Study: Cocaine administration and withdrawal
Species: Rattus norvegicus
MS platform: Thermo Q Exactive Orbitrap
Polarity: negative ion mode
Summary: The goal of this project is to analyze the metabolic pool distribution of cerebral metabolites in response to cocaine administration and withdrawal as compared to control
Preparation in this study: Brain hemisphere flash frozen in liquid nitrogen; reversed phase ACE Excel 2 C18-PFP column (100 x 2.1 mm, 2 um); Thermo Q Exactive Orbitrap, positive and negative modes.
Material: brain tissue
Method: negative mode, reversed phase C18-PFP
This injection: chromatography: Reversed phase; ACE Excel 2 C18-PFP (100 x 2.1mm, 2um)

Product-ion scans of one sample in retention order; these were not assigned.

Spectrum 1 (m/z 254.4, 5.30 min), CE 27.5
peaks <- data.frame(mz_values = c(92.8, 182.1, 197.1, 209.3, 233.3, 234.4, 235.3, 238.1, 239.1, 254.4),
  intensity_values = c(2, 1, 6, 3, 10, 35, 9, 29, 3, 100))

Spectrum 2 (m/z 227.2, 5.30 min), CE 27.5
peaks <- data.frame(mz_values = c(209.2, 227.2),
  intensity_values = c(5, 100))

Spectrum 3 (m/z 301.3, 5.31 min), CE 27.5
peaks <- data.frame(mz_values = c(203.1, 257.3, 283.2),
  intensity_values = c(6, 100, 3))

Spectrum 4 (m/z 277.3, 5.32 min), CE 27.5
peaks <- data.frame(mz_values = c(179.2, 233.2, 234.2, 257.3, 259.2, 260.3, 275.3),
  intensity_values = c(4, 100, 11, 4, 29, 5, 4))

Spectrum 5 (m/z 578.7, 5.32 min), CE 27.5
peaks <- data.frame(mz_values = c(253.2, 257.2, 277.1, 278.2, 301.2, 338.5, 546.0, 559.6, 560.7, 561.5),
  intensity_values = c(6, 5, 100, 15, 11, 3, 2, 4, 4, 4))

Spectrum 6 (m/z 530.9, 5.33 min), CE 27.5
peaks <- data.frame(mz_values = c(253.2, 254.2, 303.3),
  intensity_values = c(100, 16, 3))

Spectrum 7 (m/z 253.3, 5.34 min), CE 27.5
peaks <- data.frame(mz_values = c(235.2, 253.2),
  intensity_values = c(8, 100))

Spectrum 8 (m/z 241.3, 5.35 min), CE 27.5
peaks <- data.frame(mz_values = c(223.2, 224.1, 241.2),
  intensity_values = c(10, 2, 100))

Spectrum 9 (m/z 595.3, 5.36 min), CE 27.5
peaks <- data.frame(mz_values = c(223.1, 241.0, 242.1, 279.2, 280.3, 315.0, 316.2, 415.2, 416.3),
  intensity_values = c(3, 36, 2, 100, 19, 42, 3, 61, 12))

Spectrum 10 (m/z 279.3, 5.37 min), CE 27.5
peaks <- data.frame(mz_values = c(243.0, 259.3, 261.3, 262.3),
  intensity_values = c(2, 2, 100, 17))

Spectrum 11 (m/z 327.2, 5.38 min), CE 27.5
peaks <- data.frame(mz_values = c(191.1, 229.2, 283.2),
  intensity_values = c(10, 3, 100))

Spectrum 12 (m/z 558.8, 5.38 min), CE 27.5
peaks <- data.frame(mz_values = c(427.5),
  intensity_values = c(100))

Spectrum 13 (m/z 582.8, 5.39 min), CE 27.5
peaks <- data.frame(mz_values = c(279.2, 280.3),
  intensity_values = c(100, 11))

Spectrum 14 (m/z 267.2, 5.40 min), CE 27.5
peaks <- data.frame(mz_values = c(96.9, 169.1, 183.3, 231.3, 247.3, 249.1, 250.2, 267.2),
  intensity_values = c(6, 3, 2, 2, 4, 100, 20, 93))

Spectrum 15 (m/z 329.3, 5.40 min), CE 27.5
peaks <- data.frame(mz_values = c(231.2, 285.3, 286.3, 311.3),
  intensity_values = c(7, 100, 10, 5))

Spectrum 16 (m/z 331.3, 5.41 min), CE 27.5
peaks <- data.frame(mz_values = c(231.2, 232.2, 252.3, 285.2, 286.3, 287.4, 312.4, 313.3, 314.4, 331.3),
  intensity_values = c(2, 6, 2, 8, 100, 10, 6, 73, 19, 4))

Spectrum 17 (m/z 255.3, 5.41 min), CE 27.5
peaks <- data.frame(mz_values = c(211.2, 237.3, 238.2, 255.3),
  intensity_values = c(1, 18, 1, 100))

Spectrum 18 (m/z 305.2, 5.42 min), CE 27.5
peaks <- data.frame(mz_values = c(191.3, 207.2, 233.2, 261.3, 262.4, 285.3, 287.2, 288.3, 303.4),
  intensity_values = c(2, 6, 2, 100, 9, 5, 32, 6, 3))

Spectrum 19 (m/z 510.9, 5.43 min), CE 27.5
peaks <- data.frame(mz_values = c(227.1, 283.0, 423.2, 453.6, 455.5, 478.3, 491.4, 493.7, 496.4, 497.2),
  intensity_values = c(100, 46, 40, 37, 30, 22, 21, 21, 33, 24))

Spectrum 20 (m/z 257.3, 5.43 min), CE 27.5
peaks <- data.frame(mz_values = c(238.2, 239.2, 257.3),
  intensity_values = c(100, 11, 65))

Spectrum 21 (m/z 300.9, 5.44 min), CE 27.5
peaks <- data.frame(mz_values = c(226.3, 254.2, 257.2, 260.0, 273.3, 282.4, 283.5, 285.2, 285.9, 301.2),
  intensity_values = c(23, 28, 100, 17, 18, 45, 58, 16, 42, 19))

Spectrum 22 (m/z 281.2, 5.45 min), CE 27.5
peaks <- data.frame(mz_values = c(95.5, 97.2, 112.1, 161.8, 263.2, 264.3, 281.3),
  intensity_values = c(3, 5, 4, 2, 100, 23, 100))

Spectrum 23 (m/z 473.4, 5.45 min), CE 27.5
peaks <- data.frame(mz_values = c(205.1, 206.2, 267.2, 268.2, 443.2, 444.3, 457.3, 458.3, 459.3, 473.4),
  intensity_values = c(72, 12, 19, 4, 11, 5, 82, 64, 11, 100))

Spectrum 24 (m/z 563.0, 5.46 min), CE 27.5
peaks <- data.frame(mz_values = c(427.3, 428.5, 429.5, 430.5, 431.5, 473.4, 506.1, 519.5, 532.8, 545.5),
  intensity_values = c(15, 22, 100, 42, 26, 25, 18, 24, 19, 14))

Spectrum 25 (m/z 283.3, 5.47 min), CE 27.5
peaks <- data.frame(mz_values = c(170.4, 246.3, 264.2, 265.2, 266.6, 283.4),
  intensity_values = c(7, 3, 100, 9, 4, 19))

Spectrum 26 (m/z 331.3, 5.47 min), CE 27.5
peaks <- data.frame(mz_values = c(287.3, 313.2, 314.2, 331.2),
  intensity_values = c(8, 100, 23, 5))

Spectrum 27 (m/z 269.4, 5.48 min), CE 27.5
peaks <- data.frame(mz_values = c(251.2, 252.3, 269.2),
  intensity_values = c(40, 6, 100))

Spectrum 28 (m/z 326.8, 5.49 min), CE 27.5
peaks <- data.frame(mz_values = c(182.9, 184.2, 185.1, 281.2, 295.1, 306.9, 307.6, 309.2, 311.2, 325.1),
  intensity_values = c(12, 4, 4, 3, 2, 4, 4, 100, 5, 21))

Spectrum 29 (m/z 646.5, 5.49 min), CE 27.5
peaks <- data.frame(mz_values = c(263.3, 364.4, 365.4, 390.4, 391.4, 614.7, 615.8, 616.6, 617.7, 627.6),
  intensity_values = c(20, 35, 53, 100, 21, 38, 21, 73, 27, 24))

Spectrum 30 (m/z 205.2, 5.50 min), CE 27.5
peaks <- data.frame(mz_values = c(189.2, 190.2, 205.1),
  intensity_values = c(4, 1, 100))
